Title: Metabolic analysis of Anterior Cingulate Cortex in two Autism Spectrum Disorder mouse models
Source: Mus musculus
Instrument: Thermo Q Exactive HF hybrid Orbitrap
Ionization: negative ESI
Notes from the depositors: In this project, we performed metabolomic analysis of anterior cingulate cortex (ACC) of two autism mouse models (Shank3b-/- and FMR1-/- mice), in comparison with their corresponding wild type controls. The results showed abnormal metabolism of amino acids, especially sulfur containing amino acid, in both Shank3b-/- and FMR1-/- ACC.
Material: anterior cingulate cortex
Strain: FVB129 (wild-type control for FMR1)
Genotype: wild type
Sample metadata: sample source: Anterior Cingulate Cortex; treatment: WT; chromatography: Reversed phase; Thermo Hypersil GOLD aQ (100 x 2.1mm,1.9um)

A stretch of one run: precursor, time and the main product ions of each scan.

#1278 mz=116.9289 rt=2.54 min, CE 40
(99.9261,326);
(100.9263,18);
(116.9288,999)

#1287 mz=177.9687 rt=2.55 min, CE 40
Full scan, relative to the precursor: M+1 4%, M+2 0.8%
(59.0140,999);
(90.9237,41);
(91.9317,31);
(151.9533,26);
(177.9688,26)

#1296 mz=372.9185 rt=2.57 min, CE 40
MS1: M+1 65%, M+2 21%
(59.0140,999);
(115.9210,145);
(174.9327,189);
(193.9638,184);
(235.9750,156);
(236.9739,195);
(302.2913,330)

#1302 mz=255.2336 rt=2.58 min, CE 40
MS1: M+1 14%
(63.8079,11);
(255.2336,999)

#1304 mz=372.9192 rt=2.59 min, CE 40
(56.1848,127);
(59.0141,999);
(84.3619,152);
(93.1396,110);
(164.4594,132);
(236.9735,194);
(238.9688,155)

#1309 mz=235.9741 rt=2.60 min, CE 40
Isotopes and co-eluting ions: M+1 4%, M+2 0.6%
(59.0140,999);
(191.9846,78);
(208.9513,28);
(235.9742,49)

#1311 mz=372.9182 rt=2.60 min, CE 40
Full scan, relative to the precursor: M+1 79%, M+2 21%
(59.0140,999);
(175.1967,155);
(193.9637,173);
(214.9694,142);
(236.7524,134);
(236.9742,188);
(359.9990,154)

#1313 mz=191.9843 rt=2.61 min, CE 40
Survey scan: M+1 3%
(59.0140,999);
(90.9242,21);
(107.9267,57);
(149.9377,25)

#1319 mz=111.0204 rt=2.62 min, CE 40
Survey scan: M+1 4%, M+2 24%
(68.5931,273);
(85.4866,326);
(111.0206,999)

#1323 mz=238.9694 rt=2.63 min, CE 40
(59.0141,999);
(60.0175,24);
(61.0181,33);
(110.0725,37);
(116.9290,553);
(117.9288,38);
(142.9254,151);
(152.9328,49);
(176.8949,115);
(194.9066,421);
(195.9066,39);
(211.9461,47);
(220.9027,45);
(238.9705,48)

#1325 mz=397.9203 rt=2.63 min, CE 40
(79.9197,796);
(100.0830,789);
(101.1372,814);
(242.0925,879);
(308.2027,999)

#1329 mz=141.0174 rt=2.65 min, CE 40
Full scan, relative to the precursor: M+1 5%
(59.0141,999);
(106.0387,97)

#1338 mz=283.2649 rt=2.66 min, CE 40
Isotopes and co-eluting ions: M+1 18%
(70.8153,10);
(283.2649,999)

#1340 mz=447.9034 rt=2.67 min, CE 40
(54.6095,621);
(63.7417,615);
(76.0453,555);
(81.6152,526);
(84.6090,688);
(302.3037,999);
(351.0203,737)

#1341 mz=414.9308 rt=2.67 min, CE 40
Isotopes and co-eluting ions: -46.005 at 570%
(51.2057,633);
(59.0140,999);
(73.4454,570);
(76.5543,665);
(82.6928,535);
(102.4548,772);
(117.6246,746);
(128.6139,607);
(287.2945,653);
(373.0196,631)

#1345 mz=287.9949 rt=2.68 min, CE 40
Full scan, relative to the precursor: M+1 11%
(59.0140,999);
(90.8929,68);
(202.9259,66);
(227.9719,95)

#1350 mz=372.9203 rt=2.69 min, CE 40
(54.0327,150);
(59.0141,999);
(236.9727,219);
(312.7347,140)

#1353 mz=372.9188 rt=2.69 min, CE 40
(59.0140,999);
(101.1314,148);
(115.9209,191);
(193.9633,168);
(236.9725,292);
(325.9202,142)

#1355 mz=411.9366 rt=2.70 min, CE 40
(59.0140,999);
(103.8823,89);
(116.0821,106);
(136.1568,101);
(138.8753,107);
(164.8108,103);
(234.9760,209);
(235.9740,719);
(302.2779,150);
(390.8032,107)

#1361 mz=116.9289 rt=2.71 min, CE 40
(99.9261,334);
(100.9263,19);
(116.9288,999)

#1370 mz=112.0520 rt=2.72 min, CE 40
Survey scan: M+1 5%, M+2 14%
(94.0182,56);
(112.0519,999)

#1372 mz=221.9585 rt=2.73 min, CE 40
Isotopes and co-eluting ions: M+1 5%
(59.0140,999);
(97.1341,58);
(177.9685,614);
(218.7527,60)

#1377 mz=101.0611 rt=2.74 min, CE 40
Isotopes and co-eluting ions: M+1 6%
(57.0350,49);
(101.0611,999)

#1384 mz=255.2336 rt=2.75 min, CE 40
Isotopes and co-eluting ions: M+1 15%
(63.8079,11);
(255.2337,999)

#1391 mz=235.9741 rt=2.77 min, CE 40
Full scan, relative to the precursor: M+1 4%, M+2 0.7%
(59.0140,999);
(191.9847,78);
(208.9512,28);
(235.9740,54)

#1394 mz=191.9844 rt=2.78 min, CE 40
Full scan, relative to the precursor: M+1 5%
(59.0140,999);
(90.9243,23);
(99.9258,25);
(107.9266,75)

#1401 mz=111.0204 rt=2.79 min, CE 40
(90.0711,336);
(111.0200,999)

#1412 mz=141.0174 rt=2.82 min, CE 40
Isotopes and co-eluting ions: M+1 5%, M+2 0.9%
(59.0140,999);
(86.9153,96);
(90.0156,105);
(101.1334,108)

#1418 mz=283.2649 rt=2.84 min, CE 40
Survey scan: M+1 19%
(283.1735,8);
(283.1867,7);
(283.2649,999);
(283.3387,10)

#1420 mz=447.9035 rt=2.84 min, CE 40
(169.9082,522);
(257.9888,532);
(302.2936,607);
(345.8726,999)
